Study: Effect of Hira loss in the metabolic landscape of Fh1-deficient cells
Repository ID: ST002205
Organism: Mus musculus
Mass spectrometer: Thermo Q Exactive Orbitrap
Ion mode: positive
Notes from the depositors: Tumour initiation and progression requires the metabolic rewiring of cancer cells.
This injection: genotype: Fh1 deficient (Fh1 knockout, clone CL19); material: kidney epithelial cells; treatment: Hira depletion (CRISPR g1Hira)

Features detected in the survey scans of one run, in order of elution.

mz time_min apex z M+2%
245.149 9.59 2.8e5 - -
246.133 9.59 2.6e5 - -
130.159 9.59 2.5e5 - -
189.123 9.60 6.3e5 - -
167.101 9.60 5.7e5 - -
225.134 9.60 5.1e5 - -
332.005 9.60 5.1e5 - -
353.206 9.60 3.6e5 - -
298.096 9.60 3.5e5 - -
348.140 9.60 3.4e5 - -
187.127 9.60 3.4e5 - -
172.097 9.60 3.2e5 - -
183.078 9.60 2.9e5 - -
331.201 9.60 2.6e5 - -
656.251 9.62 1.8e6 1 -
146.092 9.62 1.0e6 - -
610.183 9.62 4.6e5 - -
402.127 9.62 3.9e5 - -
144.066 9.62 3.7e5 - -
278.124 9.62 3.6e5 - -
212.130 9.62 3.2e5 - -
109.076 9.62 3.2e5 - -
439.210 9.62 3.0e5 - -
102.091 9.62 3.0e5 - -
380.145 9.64 5.6e5 - -
405.172 9.64 4.4e5 - -
138.066 9.64 3.8e5 - -
329.217 9.64 3.8e5 - -
196.080 9.66 4.7e5 - -
391.284 9.66 4.3e5 - -
340.153 9.68 1.5e6 - -
102.074 9.68 1.4e6 - -
364.702 9.68 4.9e5 - -
151.048 9.70 8.1e5 - -
131.056 9.70 6.5e5 - -
130.039 9.70 6.3e5 - -
293.145 9.72 1.6e6 - -
185.032 9.72 8.9e5 - -
405.208 9.72 5.9e5 - -
170.061 9.72 5.6e5 - -
172.073 9.72 5.1e5 - -
89.540 9.72 2.9e5 - -
130.043 9.74 2.0e6 - -
152.032 9.74 7.6e5 - -
132.102 9.74 6.4e5 - -
148.060 9.74 5.8e5 - -
75.031 9.74 3.3e5 - -
112.039 9.74 3.1e5 - -
85.052 9.76 9.0e5 - -
81.045 9.76 7.7e5 - -
80.049 9.76 3.3e5 - -
147.067 9.80 2.3e6 - -
207.159 9.80 8.9e5 - -
360.169 9.80 8.3e5 - -
88.076 9.82 1.9e6 - -
82.052 9.82 5.8e5 - -
147.103 9.82 3.2e5 - -
224.185 9.82 2.4e5 - -
634.269 9.83 5.0e5 - -
593.415 9.83 4.8e5 - -
396.168 9.85 4.4e5 - -
343.164 9.85 4.4e5 - -
147.054 9.85 3.8e5 - -
380.145 9.87 7.1e5 - -
286.150 9.91 4.3e5 - -
438.178 9.91 3.4e5 - -
128.070 9.93 5.6e5 - -
416.055 9.93 5.5e5 - -
131.081 9.93 5.4e5 - -
190.118 9.93 4.8e5 - -
418.052 9.93 4.7e5 - -
315.127 9.93 3.2e5 - -
154.086 9.93 2.6e5 - -
72.045 9.95 5.6e5 - -
178.059 9.95 4.3e5 - -
97.040 9.95 3.9e5 - -
316.126 9.95 3.4e5 - -
448.192 9.95 2.8e5 - -
246.181 9.97 6.1e5 - -
472.264 9.97 5.8e5 - -
84.064 9.97 4.1e5 - -
87.055 9.97 3.8e5 - -
168.043 9.97 3.1e5 - -
261.159 9.97 2.8e5 - -
135.101 9.97 2.8e5 - -
90.058 9.97 2.7e5 - -
112.076 9.97 2.7e5 - -
230.140 9.97 2.6e5 - -
239.148 9.97 2.6e5 - -
165.113 9.99 8.1e5 - -
406.202 9.99 5.4e5 - -
212.114 9.99 4.5e5 - -
246.133 9.99 2.8e5 - -
180.086 9.99 2.7e5 - -
88.076 10.01 1.8e6 - -
74.097 10.01 1.7e6 - -
160.097 10.01 1.3e6 - -
241.154 10.01 1.1e6 1 -
102.128 10.01 1.0e6 - -
113.071 10.01 9.1e5 - -
195.088 10.01 8.3e5 - -
149.023 10.01 7.4e5 - -
158.081 10.01 6.9e5 - -
111.055 10.01 5.8e5 - -
157.097 10.01 5.4e5 - -
178.134 10.01 4.2e5 - -
109.076 10.01 4.1e5 - -
141.066 10.01 3.9e5 - -
127.086 10.01 3.8e5 - -
72.081 10.01 3.6e5 - -
89.071 10.01 3.4e5 - -
138.066 10.01 3.1e5 - -
537.165 10.01 3.0e5 - -
169.097 10.01 2.9e5 - -
325.126 10.01 2.6e5 - -
248.035 10.01 2.5e5 - -
130.159 10.01 2.5e5 - -
205.037 10.01 2.3e5 - -
207.124 10.03 8.4e5 - -
810.131 10.03 6.0e5 - -
98.984 10.03 5.7e5 - -
141.113 10.03 5.2e5 - -
139.050 10.03 4.9e5 - -
128.082 10.03 4.3e5 - -
125.090 10.03 4.2e5 - -
186.221 10.03 3.9e5 - -
168.113 10.03 3.7e5 - -
226.107 10.03 3.7e5 - -
304.161 10.03 3.4e5 - -
193.133 10.03 3.2e5 - -
297.159 10.03 3.0e5 - -
183.078 10.03 3.0e5 - -
198.113 10.03 2.7e5 - -
190.957 10.03 2.6e5 - -
235.154 10.03 2.5e5 - -
156.102 10.03 2.4e5 - -
317.154 10.03 2.3e5 - -
265.166 10.03 2.3e5 - -
76.039 10.05 1.9e6 - -
313.175 10.05 5.5e5 - -
100.076 10.05 4.7e5 - -
212.060 10.05 4.6e5 - -
212.128 10.05 4.2e5 - -
146.081 10.05 3.8e5 - -
170.092 10.05 3.2e5 - -
156.138 10.05 3.2e5 - -
162.043 10.05 2.5e5 - -
611.184 10.05 2.1e5 - -
329.173 10.07 2.0e6 1 -
101.060 10.07 4.7e5 - -
332.561 10.07 3.9e5 - -
172.097 10.07 3.0e5 - -
99.055 10.07 3.0e5 - -
275.258 10.07 2.9e5 - -
188.958 10.07 2.4e5 - -
213.112 10.07 2.2e5 - -
190.097 10.07 2.1e5 - -
289.139 10.07 2.1e5 - -
252.997 10.09 7.9e5 - -
111.117 10.09 6.6e5 - -
212.117 10.09 5.6e5 - -
578.273 10.09 4.2e5 - -
187.127 10.09 4.1e5 - -
867.338 10.09 4.0e5 - -
149.071 10.09 2.6e5 - -
381.144 10.11 1.5e6 - -
251.069 10.11 1.4e6 - -
235.634 10.11 9.5e5 - -
550.708 10.11 9.1e5 1 -
193.143 10.11 8.5e5 - -
157.074 10.11 8.1e5 - -
144.065 10.11 4.1e5 - -
445.666 10.11 3.1e5 - -
300.194 10.11 2.8e5 - -
323.174 10.12 1.1e6 - -
461.138 10.12 1.0e6 - -
156.070 10.12 5.1e5 - -
275.103 10.12 4.9e5 - -
271.151 10.12 4.7e5 - -
343.164 10.12 4.3e5 - -
156.082 10.12 3.9e5 - -
170.081 10.12 2.6e5 - -
672.225 10.12 2.3e5 - -
634.269 10.14 1.8e6 1 -
117.066 10.14 1.1e6 - -
469.197 10.14 3.0e5 - -
105.794 10.16 3.0e5 - -
180.102 10.16 2.6e5 - -
185.032 10.16 2.2e5 - -
118.061 10.18 2.4e6 - -
405.171 10.18 8.3e5 - -
339.620 10.18 8.2e5 - -
576.192 10.18 5.2e5 - -
196.080 10.18 4.9e5 - -
136.087 10.18 3.9e5 - -
166.086 10.18 3.5e5 - -
271.143 10.18 3.4e5 - -
388.253 10.18 2.9e5 - -
171.149 10.20 6.2e5 - -
283.121 10.20 3.3e5 - -
